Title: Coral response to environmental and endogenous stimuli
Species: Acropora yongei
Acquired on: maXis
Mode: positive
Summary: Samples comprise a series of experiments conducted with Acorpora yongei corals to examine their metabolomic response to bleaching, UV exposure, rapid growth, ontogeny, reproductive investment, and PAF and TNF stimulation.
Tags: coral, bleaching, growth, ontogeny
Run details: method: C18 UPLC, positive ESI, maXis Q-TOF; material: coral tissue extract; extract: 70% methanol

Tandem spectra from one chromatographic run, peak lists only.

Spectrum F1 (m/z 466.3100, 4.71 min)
BEGIN PEAKS
> (158.080 31)
> (159.115 14)
> (173.129 17)
> (185.092 14)
> (185.129 19)
> (191.139 15)
> (199.145 19)
> (209.133 24)
> (227.141 46)
> (227.178 14)
> (241.158 15)
> (255.182 17)
> (295.236 26)
> (319.242 44)
> (337.251 100)
> (338.255 36)
> (412.286 92)
> (413.283 25)
END PEAKS

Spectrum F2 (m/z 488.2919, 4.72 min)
BEGIN PEAKS
> (107.087 5)
> (121.097 6)
> (130.072 6)
> (147.115 6)
> (197.049 6)
> (236.105 6)
> (238.097 6)
> (277.072 6)
> (314.804 7)
> (329.896 5)
> (353.151 7)
> (356.134 6)
> (379.172 7)
> (413.259 18)
> (414.308 7)
> (470.289 13)
> (471.296 12)
> (488.299 100)
END PEAKS

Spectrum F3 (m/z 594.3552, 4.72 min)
BEGIN PEAKS
> (104.108 44)
> (132.100 23)
> (184.071 10)
> (220.930 12)
> (299.139 10)
> (306.155 12)
> (387.240 14)
> (411.877 12)
> (491.202 14)
> (506.277 10)
> (537.216 10)
> (558.345 67)
> (559.349 19)
> (576.356 94)
> (577.357 65)
> (578.356 10)
> (578.460 10)
> (594.360 100)
END PEAKS

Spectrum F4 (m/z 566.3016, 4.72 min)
BEGIN PEAKS
> (104.105 47)
> (121.106 24)
> (136.898 24)
> (175.028 28)
> (184.072 94)
> (227.051 24)
> (234.128 24)
> (253.122 28)
> (260.053 42)
> (270.159 28)
> (277.181 100)
> (278.195 23)
> (295.180 25)
> (351.209 73)
> (370.238 23)
> (412.232 23)
> (431.194 23)
> (432.240 22)
END PEAKS

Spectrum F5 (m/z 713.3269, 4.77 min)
BEGIN PEAKS
> (133.986 23)
> (175.078 15)
> (181.115 15)
> (245.128 16)
> (257.197 16)
> (286.104 16)
> (323.156 21)
> (351.167 15)
> (410.847 17)
> (451.228 16)
> (459.138 17)
> (490.839 16)
> (583.818 16)
> (603.206 21)
> (709.218 18)
> (709.425 16)
> (711.314 43)
> (713.335 100)
END PEAKS

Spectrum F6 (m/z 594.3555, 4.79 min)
BEGIN PEAKS
> (104.106 71)
> (132.103 37)
> (161.089 27)
> (187.017 27)
> (204.046 27)
> (220.942 26)
> (357.208 30)
> (376.892 41)
> (377.105 26)
> (436.187 26)
> (504.777 27)
> (531.190 30)
> (558.325 36)
> (568.969 27)
> (574.348 39)
> (576.354 100)
> (578.372 52)
> (592.349 41)
END PEAKS

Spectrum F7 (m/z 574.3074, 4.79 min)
BEGIN PEAKS
> (104.103 9)
> (124.999 10)
> (131.086 9)
> (184.072 100)
> (185.077 10)
> (219.138 9)
> (236.157 8)
> (255.977 11)
> (269.129 10)
> (315.047 8)
> (330.883 8)
> (345.056 9)
> (390.339 8)
> (416.928 9)
> (441.771 9)
> (478.171 9)
> (510.278 8)
> (525.208 12)
END PEAKS

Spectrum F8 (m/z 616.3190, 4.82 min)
BEGIN PEAKS
> (120.082 19)
> (125.002 14)
> (129.101 14)
> (133.057 14)
> (184.072 100)
> (185.067 24)
> (197.110 13)
> (202.061 20)
> (235.131 30)
> (295.156 15)
> (317.100 15)
> (320.183 14)
> (338.165 14)
> (345.936 17)
> (360.435 15)
> (385.202 15)
> (439.110 14)
> (490.143 16)
END PEAKS

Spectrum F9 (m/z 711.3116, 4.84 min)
BEGIN PEAKS
> (133.984 31)
> (189.140 33)
> (213.129 42)
> (243.141 34)
> (281.899 34)
> (282.906 31)
> (283.113 40)
> (322.105 33)
> (403.289 31)
> (410.017 35)
> (419.264 32)
> (513.624 51)
> (549.267 32)
> (570.299 35)
> (590.749 33)
> (708.265 38)
> (709.298 43)
> (711.320 100)
END PEAKS

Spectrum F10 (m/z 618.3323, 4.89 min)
BEGIN PEAKS
> (95.085 12)
> (109.062 11)
> (115.055 11)
> (141.067 9)
> (171.078 9)
> (184.072 100)
> (185.068 15)
> (207.995 9)
> (208.118 9)
> (241.156 10)
> (245.050 10)
> (253.151 13)
> (303.192 10)
> (376.216 10)
> (431.239 26)
> (432.253 13)
> (532.280 15)
> (585.319 12)
END PEAKS

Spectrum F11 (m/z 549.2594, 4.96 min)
BEGIN PEAKS
> (109.068 12)
> (116.965 11)
> (124.051 11)
> (129.066 9)
> (201.157 9)
> (210.967 9)
> (228.995 10)
> (248.116 10)
> (305.193 9)
> (330.912 11)
> (351.138 10)
> (355.188 9)
> (357.119 9)
> (358.127 10)
> (411.170 9)
> (439.167 10)
> (531.282 10)
> (549.265 100)
END PEAKS

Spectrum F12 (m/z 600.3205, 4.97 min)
BEGIN PEAKS
> (130.067 13)
> (157.098 11)
> (173.167 12)
> (184.074 100)
> (202.064 10)
> (217.265 9)
> (241.153 9)
> (279.176 10)
> (296.083 11)
> (305.130 11)
> (308.194 11)
> (332.068 10)
> (341.042 10)
> (401.269 10)
> (441.231 10)
> (485.186 9)
> (497.231 10)
> (533.610 11)
END PEAKS
